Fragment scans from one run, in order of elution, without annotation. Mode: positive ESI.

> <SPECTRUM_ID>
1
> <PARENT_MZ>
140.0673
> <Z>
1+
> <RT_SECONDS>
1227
56.9643,51;
60.0434,3;
61.0071,14;
70.0102,4;
79.0186,5;
80.9744,29;
88.0224,9;
96.0785,5;
98.9844,100;
100.1123,41;
100.9718,2;
115.0341,3;
120.0644,7;
140.0685,4
END

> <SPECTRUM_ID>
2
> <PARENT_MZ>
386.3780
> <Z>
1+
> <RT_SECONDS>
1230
61.0088,9;
73.0464,4;
75.0255,38;
76.0250,3;
86.0969,3;
87.0457,3;
89.0613,4;
90.0355,3;
93.0361,6;
103.0773,3;
104.0516,3;
120.0836,14;
121.0844,2;
133.0846,3;
133.0993,3;
242.1727,2;
253.0727,3;
329.2212,3;
340.3378,3;
345.2782,5;
348.1816,2;
386.3809,100
END

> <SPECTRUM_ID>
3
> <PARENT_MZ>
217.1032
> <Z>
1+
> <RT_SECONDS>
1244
55.0540,21;
82.0298,5;
83.0485,17;
96.9624,21;
113.0202,6;
119.0482,21;
124.0832,5;
125.0973,7;
130.0081,16;
134.9294,8;
137.0416,8;
137.9861,5;
149.0979,7;
160.1095,9;
163.0755,15;
171.0951,8;
174.1248,8;
188.0826,7;
203.1390,19;
205.0747,6;
205.1198,11;
217.1063,100
END

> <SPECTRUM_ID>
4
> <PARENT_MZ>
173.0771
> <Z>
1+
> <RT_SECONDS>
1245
77.0406,38;
91.0544,90;
92.0367,26;
119.0896,20;
123.0138,52;
131.0745,67;
133.0767,43;
133.1022,47;
134.0623,22;
143.0877,16;
145.1001,30;
145.1251,5;
160.1140,100;
173.0757,87
END

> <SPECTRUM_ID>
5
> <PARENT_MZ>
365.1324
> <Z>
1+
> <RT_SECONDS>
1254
59.0480,9;
60.0538,9;
75.0014,5;
121.1011,8;
142.1174,6;
155.0829,5;
169.0844,13;
193.1235,6;
203.0557,6;
237.1054,7;
239.0568,13;
241.0337,12;
244.1293,6;
245.1024,6;
285.0898,9;
309.0717,5;
320.1632,17;
323.8185,5;
325.0321,12;
326.1904,5;
347.1628,11;
365.1357,100
END

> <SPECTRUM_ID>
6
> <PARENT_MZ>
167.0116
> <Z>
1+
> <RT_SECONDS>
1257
65.0377,3;
92.0500,33;
93.0573,11;
128.0262,100;
130.0232,12
END

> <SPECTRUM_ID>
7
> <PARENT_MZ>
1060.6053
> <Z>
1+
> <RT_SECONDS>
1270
277.9221,3;
344.0217,3;
398.1271,3;
473.0734,4;
714.1689,5;
726.1813,3;
751.7562,11;
795.9843,6;
825.0466,4;
850.9769,3;
863.9865,4;
886.8545,5;
922.5141,3;
953.3060,4;
969.9418,5;
1037.6154,3;
1054.9702,6;
1060.6162,100
END

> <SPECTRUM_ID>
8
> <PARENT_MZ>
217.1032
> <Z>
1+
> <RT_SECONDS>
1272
84.0882,8;
93.0700,9;
95.9678,8;
103.0528,16;
109.0648,12;
114.9701,18;
120.0821,10;
122.0658,34;
124.9661,20;
134.0841,9;
140.0234,11;
145.0983,8;
148.0760,10;
150.0892,21;
158.1084,9;
159.1149,11;
177.0930,10;
177.1296,18;
178.1064,8;
178.1295,8;
188.0830,14;
217.1061,100
END

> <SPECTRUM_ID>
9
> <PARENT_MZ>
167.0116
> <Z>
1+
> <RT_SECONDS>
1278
65.0382,5;
67.0536,2;
84.9589,5;
92.0496,60;
93.0568,10;
98.9815,3;
128.0262,100;
129.0291,4;
130.0238,11
END

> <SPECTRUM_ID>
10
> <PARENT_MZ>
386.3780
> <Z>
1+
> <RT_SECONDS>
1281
75.0256,52;
88.0551,3;
90.9753,2;
102.0725,12;
104.0532,11;
120.0844,10;
132.0818,3;
133.0849,3;
153.1309,2;
249.2218,4;
262.1885,2;
269.2485,5;
270.1456,2;
305.0440,2;
306.8337,2;
307.1561,3;
321.1434,2;
345.1631,2;
346.2779,2;
360.3235,2;
371.3538,4;
386.3807,100
END

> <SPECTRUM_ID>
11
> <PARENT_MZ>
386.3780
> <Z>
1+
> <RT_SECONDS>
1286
61.0114,3;
72.0807,3;
75.0254,39;
76.0301,2;
77.0043,4;
77.0224,5;
89.0405,3;
93.0354,3;
102.0729,5;
104.0518,8;
107.9668,2;
108.0457,2;
118.0847,2;
120.0845,3;
122.0617,5;
133.0859,3;
183.1608,2;
206.0562,2;
221.1334,2;
291.1682,2;
345.1650,3;
386.3809,100
END

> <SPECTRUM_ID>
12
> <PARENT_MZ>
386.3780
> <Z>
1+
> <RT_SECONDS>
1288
62.9899,1;
74.0425,2;
75.0258,41;
76.0248,5;
77.0046,2;
77.0225,5;
88.0585,3;
93.0377,2;
102.0726,8;
104.0518,3;
122.0611,3;
165.0549,2;
205.1705,3;
291.1159,2;
302.0272,4;
313.1451,1;
342.2346,1;
342.3192,1;
347.1826,2;
368.3712,2;
371.2149,1;
386.3809,100
END

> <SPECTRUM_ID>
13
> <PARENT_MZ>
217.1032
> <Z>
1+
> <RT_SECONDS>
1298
83.0504,3;
95.0659,1;
96.9607,20;
118.9431,6;
123.0932,2;
125.9726,6;
130.0835,3;
133.1028,2;
137.0944,2;
148.0213,2;
148.0844,2;
156.0510,1;
174.1019,1;
175.1261,10;
180.1003,4;
205.1246,3;
206.1265,12;
215.0745,2;
217.1062,100
END

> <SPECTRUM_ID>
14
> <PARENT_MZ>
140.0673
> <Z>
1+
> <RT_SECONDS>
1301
55.0540,2;
56.9647,24;
61.0082,5;
62.9624,3;
69.0032,2;
70.0118,8;
80.9738,43;
81.0541,9;
84.9590,8;
96.0795,5;
98.9847,100;
100.0599,6;
100.1121,39;
102.0019,5;
102.1257,11;
110.0958,5;
123.0912,4;
127.0185,2;
129.0160,3;
140.0689,9
END

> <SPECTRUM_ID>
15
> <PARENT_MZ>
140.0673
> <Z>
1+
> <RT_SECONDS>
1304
55.0563,4;
56.9641,40;
59.0720,3;
60.9895,3;
61.0060,4;
61.0298,4;
74.0934,6;
79.0188,14;
80.9740,38;
81.0556,8;
82.0655,3;
83.0487,4;
88.9917,3;
96.0769,15;
97.0272,6;
98.9843,100;
100.1124,97;
101.1146,3;
102.0019,4;
103.1053,5;
127.0180,13;
140.0664,10
END

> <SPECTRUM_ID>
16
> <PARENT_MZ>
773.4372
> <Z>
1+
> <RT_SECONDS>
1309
57.0675,3;
143.1044,2;
223.0558,5;
235.0348,1;
288.9227,2;
317.0843,1;
355.0751,2;
364.8698,1;
383.9645,1;
402.9002,2;
424.9734,3;
532.1881,1;
577.2344,2;
619.0997,1;
681.8942,2;
688.4020,1;
770.7534,1;
773.4426,100
END

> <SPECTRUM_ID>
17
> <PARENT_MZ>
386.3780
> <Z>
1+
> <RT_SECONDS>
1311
57.0682,2;
75.0264,31;
76.0263,3;
77.0219,2;
88.0575,4;
89.0602,3;
93.0350,4;
95.0153,1;
99.0639,2;
102.0731,3;
104.0524,3;
120.0835,6;
122.0622,1;
141.1073,2;
181.1224,2;
205.9075,1;
210.1453,1;
229.1612,2;
261.1481,3;
303.0733,1;
351.2135,1;
386.3809,100
END

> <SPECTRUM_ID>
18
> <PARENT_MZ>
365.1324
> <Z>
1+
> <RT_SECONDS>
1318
74.0952,3;
82.9447,7;
86.0974,16;
98.9852,4;
99.9568,4;
101.0594,3;
105.0343,3;
126.0542,9;
141.0936,5;
147.1140,8;
156.9803,3;
159.1140,4;
234.1497,4;
243.0993,5;
248.9827,6;
259.2047,4;
279.0880,6;
283.1210,11;
321.1661,4;
324.3643,6;
353.3415,3;
365.1350,100
END

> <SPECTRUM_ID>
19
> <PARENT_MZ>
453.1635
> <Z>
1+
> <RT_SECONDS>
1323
69.9109,2;
86.0945,8;
109.1009,5;
120.0461,3;
133.0851,5;
195.1394,6;
203.1786,3;
209.1154,2;
228.1958,2;
295.0216,5;
301.1388,2;
347.2170,2;
362.3585,8;
389.9960,3;
391.3299,2;
395.2357,3;
398.2445,4;
407.3742,3;
410.3261,7;
417.0869,3;
437.3411,4;
453.1666,100
END

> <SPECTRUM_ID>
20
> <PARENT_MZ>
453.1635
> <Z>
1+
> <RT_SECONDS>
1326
80.9483,1;
107.9696,3;
119.0862,2;
197.1194,2;
203.1783,1;
206.1604,2;
215.1251,1;
261.0703,1;
267.1655,2;
280.1680,1;
286.1167,1;
299.1305,1;
309.1086,1;
326.1674,3;
371.1681,3;
408.1976,2;
409.1858,2;
412.1810,3;
421.2167,2;
437.1958,1;
451.1614,2;
453.1683,100
END

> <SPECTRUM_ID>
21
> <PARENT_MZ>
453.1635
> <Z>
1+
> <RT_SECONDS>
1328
73.0642,2;
90.9768,5;
117.0879,2;
123.1181,2;
147.1186,6;
175.1022,2;
207.1743,2;
271.0619,2;
279.9694,3;
309.1693,1;
327.0978,1;
371.1628,2;
372.1558,1;
385.1717,3;
403.3178,4;
413.1991,2;
413.3400,3;
414.2746,3;
417.4796,2;
420.1920,4;
450.3029,1;
453.1674,100
END

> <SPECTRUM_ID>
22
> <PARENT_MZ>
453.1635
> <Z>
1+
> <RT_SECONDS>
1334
87.0909,5;
137.1346,3;
153.1098,11;
184.0692,5;
221.0413,3;
226.9536,5;
243.0351,2;
257.1872,16;
261.1093,1;
269.0388,2;
282.1212,2;
300.0056,2;
328.2115,2;
333.1344,9;
343.0085,2;
351.6602,1;
371.1625,10;
384.1469,2;
411.2938,9;
436.3569,3;
437.1887,5;
453.1665,100
END

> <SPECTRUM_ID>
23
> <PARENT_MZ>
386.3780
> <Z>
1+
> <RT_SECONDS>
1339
75.0258,53;
76.0265,1;
77.0043,1;
89.0604,2;
93.0385,1;
95.0152,1;
102.0446,2;
102.0728,7;
104.0525,4;
116.0888,3;
120.0839,8;
121.0825,2;
122.0617,2;
122.0808,1;
125.0941,1;
252.9688,2;
275.1916,2;
329.1394,2;
349.1641,1;
349.2661,1;
371.2701,2;
386.3807,100
END

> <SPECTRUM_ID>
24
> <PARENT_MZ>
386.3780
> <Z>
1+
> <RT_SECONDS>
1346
61.0112,2;
72.0806,2;
75.0258,51;
76.0272,2;
77.0059,3;
77.0244,1;
93.0351,2;
102.0730,13;
103.0785,2;
104.0523,4;
113.0787,4;
114.1255,2;
120.0832,7;
121.0898,1;
122.0625,6;
153.1652,1;
157.0844,1;
221.2030,2;
278.8448,2;
302.1951,1;
333.1700,1;
386.3820,100
END

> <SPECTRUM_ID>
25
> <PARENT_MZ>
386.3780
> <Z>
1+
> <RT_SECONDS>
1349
55.0540,1;
72.0806,1;
75.0256,36;
76.0267,4;
77.0049,3;
77.0224,1;
81.0696,1;
89.0600,1;
93.0356,1;
95.0826,2;
102.0729,6;
104.0520,10;
120.0836,9;
122.0625,3;
133.0848,1;
151.1490,1;
167.0703,1;
210.1451,1;
227.2002,2;
234.1819,1;
269.2220,2;
386.3809,100
END

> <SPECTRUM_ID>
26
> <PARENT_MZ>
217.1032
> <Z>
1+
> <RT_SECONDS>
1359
57.0679,4;
69.0695,5;
83.0514,7;
86.0201,4;
91.0576,6;
94.9647,12;
96.9592,14;
130.0055,5;
135.0903,10;
136.0401,7;
161.0964,7;
162.0894,2;
163.0934,5;
177.1068,6;
188.0874,17;
202.0715,7;
203.0702,5;
204.9308,5;
205.1194,13;
206.1258,4;
217.1056,100
END

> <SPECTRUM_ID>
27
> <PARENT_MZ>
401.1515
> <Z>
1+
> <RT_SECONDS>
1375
109.0257,2;
131.0081,43;
132.0102,1;
147.0010,1;
207.0998,5;
229.0807,2;
283.2627,1;
293.1364,12;
315.1179,6;
316.1225,1;
401.1551,100
END

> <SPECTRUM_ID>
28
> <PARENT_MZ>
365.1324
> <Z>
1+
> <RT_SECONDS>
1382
86.0974,2;
96.9218,3;
98.0992,3;
109.1016,7;
125.0954,7;
142.9398,3;
155.0878,11;
175.1081,5;
179.0764,3;
185.0418,5;
203.0506,3;
239.0313,3;
244.1028,12;
279.1568,4;
306.3141,5;
324.3645,4;
326.0851,6;
326.3038,11;
326.3286,2;
327.2346,5;
328.2724,4;
365.1354,100
END

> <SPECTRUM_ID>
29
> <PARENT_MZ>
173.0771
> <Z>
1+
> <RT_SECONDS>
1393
59.0482,71;
84.0538,42;
121.0292,46;
133.0616,25;
133.0889,43;
133.1049,8;
135.0461,90;
136.0227,62;
161.0426,100;
173.0772,79
END

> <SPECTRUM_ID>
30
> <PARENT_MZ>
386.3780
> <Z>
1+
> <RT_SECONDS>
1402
61.0094,1;
75.0262,30;
76.0276,2;
77.0046,2;
90.9767,1;
93.0375,3;
94.0395,1;
95.0154,1;
102.0732,8;
103.0755,1;
104.0529,9;
108.0464,1;
115.0555,1;
118.0676,1;
120.0844,8;
122.0642,2;
133.0888,1;
150.0549,1;
169.9999,1;
269.2460,2;
303.1535,1;
386.3814,100
END

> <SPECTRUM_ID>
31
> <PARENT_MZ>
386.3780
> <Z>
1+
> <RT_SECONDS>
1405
61.0097,2;
71.0860,1;
75.0262,44;
76.0275,2;
77.0229,1;
89.0600,1;
93.0378,2;
99.0608,1;
102.0731,7;
103.0739,2;
104.0532,5;
107.9667,2;
116.0878,1;
120.0842,7;
121.0861,2;
122.0635,2;
218.8763,1;
227.1681,1;
269.2482,4;
347.1827,2;
347.2574,1;
386.3814,100
END

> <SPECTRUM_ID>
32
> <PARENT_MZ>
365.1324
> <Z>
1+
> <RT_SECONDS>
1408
60.0430,7;
88.0905,3;
99.9394,6;
110.0796,3;
140.0688,3;
149.0743,6;
203.0502,4;
210.0848,6;
225.2222,10;
241.0445,3;
243.0998,12;
251.0544,3;
267.1320,4;
295.2425,8;
296.2990,4;
307.1484,3;
307.2635,4;
321.1657,3;
324.0236,9;
327.1967,7;
347.1693,4;
365.1346,100
END

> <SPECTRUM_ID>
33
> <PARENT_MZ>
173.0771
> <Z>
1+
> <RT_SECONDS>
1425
59.0579,100;
59.0798,4;
91.0545,44;
118.0846,34;
121.0281,28;
133.0812,18;
135.0296,4;
135.0456,22;
149.0238,25;
161.1084,31
END

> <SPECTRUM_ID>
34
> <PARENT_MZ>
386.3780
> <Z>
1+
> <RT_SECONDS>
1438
61.0109,1;
72.0807,2;
75.0260,32;
76.0256,1;
77.0045,1;
77.0226,1;
89.0604,1;
93.0363,1;
102.0731,6;
104.0518,6;
116.0881,2;
118.0675,1;
120.0840,7;
122.0632,1;
340.3408,1;
349.3437,1;
368.3717,1;
369.3733,1;
386.3811,100
END

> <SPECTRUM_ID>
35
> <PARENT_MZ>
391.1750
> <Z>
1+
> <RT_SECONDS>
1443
67.0534,2;
110.0808,1;
121.1025,1;
134.1037,1;
142.9391,1;
149.0237,2;
185.1174,3;
194.0934,2;
209.1896,3;
239.0258,1;
251.2428,1;
261.7467,1;
310.0882,1;
310.9655,1;
311.1906,1;
313.2057,2;
332.2874,1;
353.1710,1;
353.2051,1;
375.2035,1;
377.2250,1;
391.1787,100
END

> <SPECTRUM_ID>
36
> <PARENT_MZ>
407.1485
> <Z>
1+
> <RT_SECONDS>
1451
71.9809,98;
98.0724,15;
109.0790,19;
141.1016,19;
152.0773,27;
187.1351,21;
193.1551,26;
223.0965,19;
228.1955,33;
237.1108,20;
247.2265,81;
253.9546,59;
363.2140,34;
364.2498,16;
366.1369,100;
366.2507,16;
367.1431,41;
369.1606,33;
374.1119,22;
375.2158,28;
377.1483,60;
377.3459,17
END

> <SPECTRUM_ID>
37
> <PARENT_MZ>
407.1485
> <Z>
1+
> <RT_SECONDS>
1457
72.0806,51;
81.0728,24;
89.0587,100;
98.9193,42;
125.0587,19;
147.1184,22;
167.0896,20;
169.0485,28;
177.1270,26;
194.1221,46;
204.9611,30;
207.0779,39;
214.1797,54;
238.1132,59;
243.1418,39;
268.1327,42;
302.2556,72;
352.2036,20;
366.1384,33;
366.3507,42;
367.2861,29;
369.1210,30
END

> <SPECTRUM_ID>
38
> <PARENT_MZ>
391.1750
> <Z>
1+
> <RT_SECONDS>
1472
97.0988,9;
129.0525,7;
134.0717,6;
147.1101,3;
149.0231,22;
194.0885,3;
201.1590,3;
204.1455,9;
209.1541,6;
221.0776,5;
284.0942,4;
292.9295,3;
299.1266,5;
311.1299,6;
312.7844,6;
332.2939,4;
349.2470,6;
350.3528,7;
353.0883,4;
361.3264,6;
375.3771,3;
391.1782,100
END

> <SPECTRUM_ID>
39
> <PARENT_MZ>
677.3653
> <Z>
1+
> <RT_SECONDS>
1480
133.0865,3;
144.9297,1;
145.1212,1;
256.1677,1;
291.2341,2;
336.2597,1;
363.2871,1;
365.1342,1;
372.7364,1;
376.0471,1;
391.1788,1;
393.1558,1;
415.8529,1;
490.9990,1;
496.2297,1;
515.3284,1;
516.3254,1;
567.6042,1;
581.2568,1;
607.3956,1;
614.4960,1;
677.3728,100
END

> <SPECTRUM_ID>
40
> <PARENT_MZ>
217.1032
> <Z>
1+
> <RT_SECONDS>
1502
55.9346,2;
83.0487,4;
87.0460,3;
94.9009,1;
107.0862,5;
109.0685,2;
136.0847,3;
137.0958,3;
149.0619,5;
149.1306,7;
149.1507,1;
161.1361,4;
177.0932,5;
191.1192,3;
204.9240,4;
205.1243,10;
206.1272,6;
217.1064,100
END

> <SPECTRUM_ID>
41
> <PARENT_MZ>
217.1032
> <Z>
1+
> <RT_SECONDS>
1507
69.0349,6;
80.9488,14;
83.0840,5;
91.0644,3;
95.9644,4;
105.0697,5;
117.0726,4;
131.0845,11;
135.0022,6;
135.1097,1;
138.9463,5;
148.1156,9;
150.0933,2;
162.1147,1;
163.0742,2;
178.0922,3;
179.0856,8;
179.1041,4;
191.1670,7;
204.9284,15;
205.1245,44;
217.1057,100
END

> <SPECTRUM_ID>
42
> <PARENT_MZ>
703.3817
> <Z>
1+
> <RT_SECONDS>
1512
177.1113,1;
232.8981,1;
263.0850,1;
365.1285,1;
505.7758,1;
703.3872,100
END

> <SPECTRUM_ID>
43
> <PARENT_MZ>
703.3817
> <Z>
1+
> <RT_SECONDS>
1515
57.0312,1;
88.0484,2;
159.9654,1;
162.1025,1;
227.1276,2;
228.1337,1;
230.9434,1;
291.1219,1;
297.0255,1;
323.1576,2;
347.0971,1;
365.1339,1;
421.1342,1;
488.2906,1;
550.3841,1;
632.4387,1;
638.5302,1;
671.4182,1;
698.4753,1;
703.3881,100
END

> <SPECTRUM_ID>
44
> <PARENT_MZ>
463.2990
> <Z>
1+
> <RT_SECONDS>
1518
90.9760,2;
107.9665,2;
142.9391,1;
153.0027,2;
158.9658,1;
174.0962,1;
182.0306,3;
198.0428,1;
247.0333,1;
247.1637,1;
267.9662,2;
303.1165,2;
337.1634,1;
357.1503,1;
363.1372,2;
366.4099,1;
385.1775,2;
417.2960,1;
423.1494,1;
424.2335,1;
446.2849,1;
463.3026,100
END

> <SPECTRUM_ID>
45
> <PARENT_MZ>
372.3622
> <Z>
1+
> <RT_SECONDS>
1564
58.0644,3;
74.0544,3;
75.0258,100;
76.0264,5;
77.0232,5;
88.0581,34;
90.0362,19;
94.0310,3;
106.0680,25;
117.0703,3;
119.0863,5;
120.0843,4;
127.0964,4;
133.0620,3;
147.1153,4;
239.0257,3;
281.2627,6;
283.2671,3;
328.3061,3;
333.1645,6;
356.2979,3;
372.3665,79
END

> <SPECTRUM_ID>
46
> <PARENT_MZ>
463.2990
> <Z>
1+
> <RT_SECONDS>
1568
73.0470,2;
95.0457,1;
100.1124,1;
107.9664,1;
111.0408,1;
122.0693,1;
142.0603,1;
158.9616,1;
199.0948,1;
216.1355,1;
234.1825,1;
237.1113,1;
248.1216,1;
317.1338,1;
385.1782,1;
406.9559,1;
407.1654,1;
409.3092,1;
418.2673,1;
419.4204,1;
425.2162,1;
463.3032,100
END

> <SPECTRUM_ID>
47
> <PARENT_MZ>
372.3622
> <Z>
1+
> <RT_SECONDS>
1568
57.0702,2;
58.0642,3;
75.0256,100;
76.0266,5;
77.0227,5;
88.0582,23;
90.0368,8;
93.0374,6;
102.0815,2;
106.0681,22;
139.1461,2;
159.0799,3;
187.0740,3;
249.1093,2;
283.2608,3;
313.2003,2;
315.0871,3;
331.2614,2;
335.2238,4;
335.3311,3;
372.3667,57
END

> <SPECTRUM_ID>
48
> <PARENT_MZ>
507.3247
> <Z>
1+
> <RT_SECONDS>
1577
71.0133,1;
90.9755,1;
173.1329,1;
210.9968,1;
229.0166,1;
230.1136,1;
243.1647,1;
262.2619,1;
289.1754,1;
298.2726,1;
336.1111,1;
336.2188,1;
339.1920,1;
371.1593,1;
421.2235,1;
423.3143,1;
465.2053,1;
507.3300,100
END

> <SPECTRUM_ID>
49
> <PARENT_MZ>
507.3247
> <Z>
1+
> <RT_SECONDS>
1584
58.0663,1;
158.1171,1;
210.0801,1;
238.1069,1;
239.0258,1;
249.1458,1;
259.1136,1;
262.1776,1;
339.9747,1;
507.3289,100
END

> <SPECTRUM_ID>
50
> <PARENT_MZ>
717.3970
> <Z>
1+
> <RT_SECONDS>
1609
371.2498,1;
717.4042,100
END

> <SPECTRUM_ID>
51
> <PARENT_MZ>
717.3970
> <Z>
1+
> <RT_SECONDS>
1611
73.0266,1;
87.0914,2;
99.0810,1;
140.8680,1;
163.8051,1;
305.0443,1;
358.1992,1;
388.2030,1;
463.3060,1;
481.3196,1;
508.2204,1;
535.2766,1;
555.3533,1;
659.5684,1;
712.8926,1;
717.4039,100
END

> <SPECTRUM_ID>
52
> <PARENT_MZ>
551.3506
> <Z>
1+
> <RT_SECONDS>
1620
287.1489,1;
551.3569,100
END

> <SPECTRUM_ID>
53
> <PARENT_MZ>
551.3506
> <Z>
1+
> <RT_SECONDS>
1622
465.2501,1;
551.3563,100
END

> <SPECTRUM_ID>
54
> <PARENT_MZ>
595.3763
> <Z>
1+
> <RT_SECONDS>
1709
68.0221,1;
133.0850,1;
139.1131,1;
155.0656,1;
196.0729,1;
200.1028,1;
213.1673,1;
239.0315,1;
595.3818,100
END

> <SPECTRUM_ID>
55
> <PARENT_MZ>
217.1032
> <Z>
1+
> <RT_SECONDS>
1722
69.0694,18;
125.1305,2;
130.0785,18;
135.0817,10;
203.1441,15;
205.1206,22;
217.1059,100
END

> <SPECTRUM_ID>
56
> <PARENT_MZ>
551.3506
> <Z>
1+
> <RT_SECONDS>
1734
551.3560,100;
551.6325,13
END

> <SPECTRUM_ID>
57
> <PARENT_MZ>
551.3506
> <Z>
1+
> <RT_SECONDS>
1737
425.2164,1;
551.3549,100
END

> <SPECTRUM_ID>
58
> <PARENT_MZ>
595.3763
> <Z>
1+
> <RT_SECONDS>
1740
133.0853,2;
184.9809,1;
185.1548,1;
186.0863,1;
227.1268,1;
271.1532,1;
347.1669,1;
373.1974,1;
409.1914,1;
471.3387,1;
510.2729,1;
540.3668,1;
557.3245,1;
595.3824,100
END

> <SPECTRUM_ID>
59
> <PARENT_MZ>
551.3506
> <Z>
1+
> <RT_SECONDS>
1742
215.0905,1;
551.3564,100
END

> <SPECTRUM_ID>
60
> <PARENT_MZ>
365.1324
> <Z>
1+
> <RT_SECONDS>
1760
74.0961,3;
101.0595,10;
117.0577,4;
123.0415,3;
126.9835,10;
203.0507,2;
203.1795,5;
207.1353,5;
213.0074,7;
233.1097,4;
243.0995,7;
243.2991,2;
244.1021,4;
279.0634,2;
281.0719,5;
300.0067,2;
300.1313,12;
325.1371,4;
327.1548,3;
327.1941,1;
349.2407,1;
365.1359,100
END

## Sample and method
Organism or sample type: Streptomyces sp.
Preparation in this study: Extracts of broth and mycelium from cultures in medium A and GYM, some with XAD resin; Agilent 6550 Q-TOF LC-MS; data converted to mzXML.
Sample: extract: XAD resin adsorption; material: culture broth; strain: CBMAI 2043; medium: GYM
Study: Endophytic Streptomyces sp. CBMAI 2043
